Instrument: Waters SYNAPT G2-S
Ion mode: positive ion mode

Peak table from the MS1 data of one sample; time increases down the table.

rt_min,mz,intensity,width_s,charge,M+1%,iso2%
13.61,347.318,5.8e2,20,-,-,-
13.61,149.025,4.8e2,20,-,-,-
13.61,261.134,3.5e2,32,-,-,-
13.61,437.318,3.3e2,21,-,-,-
13.63,716.446,6.8e2,15,-,-,-
13.63,766.544,3.6e2,9,-,-,-
13.63,239.151,3.2e2,35,-,-,-
13.68,523.308,4.4e2,28,-,-,-
13.68,371.233,4.3e2,51,-,-,-
13.68,124.088,3.8e2,40,-,-,-
13.68,598.366,3.4e2,38,-,-,-
13.68,177.115,3.3e2,12,-,-,-
13.71,318.284,1.3e3,102,-,-,-
13.71,288.223,3.7e2,23,-,-,-
13.73,562.352,6.2e2,23,-,-,-
13.73,738.461,5.5e2,34,-,-,-
13.73,655.393,4.9e2,52,1,52,-
13.73,269.104,3.8e2,66,-,-,-
13.73,651.410,3.2e2,26,-,-,-
13.76,346.316,2.0e3,127,-,-,-
13.76,594.831,3.9e2,59,-,-,-
13.81,620.383,4.5e2,13,-,-,-
13.81,344.286,3.2e2,23,-,-,-
13.84,694.930,7.7e2,9,-,-,-
13.84,523.314,4.9e2,55,-,-,-
13.84,355.294,4.6e2,50,-,-,-
13.84,663.907,3.4e2,46,-,-,-
13.84,531.826,3.3e2,34,-,-,-
13.89,318.285,9.5e2,47,-,-,-
13.89,103.076,8.5e2,98,-,-,-
13.89,399.256,4.9e2,32,-,-,-
13.89,672.922,4.5e2,50,-,-,-
13.89,283.182,3.7e2,20,-,-,-
13.89,268.268,3.3e2,36,-,-,-
13.89,497.244,3.2e2,116,-,-,-
13.92,759.239,1.6e3,15,-,-,-
13.92,751.249,6.4e2,13,-,-,-
13.95,409.289,9.2e2,63,-,-,-
13.95,619.883,5.5e2,7,-,-,-
13.95,683.383,3.2e2,28,-,-,-
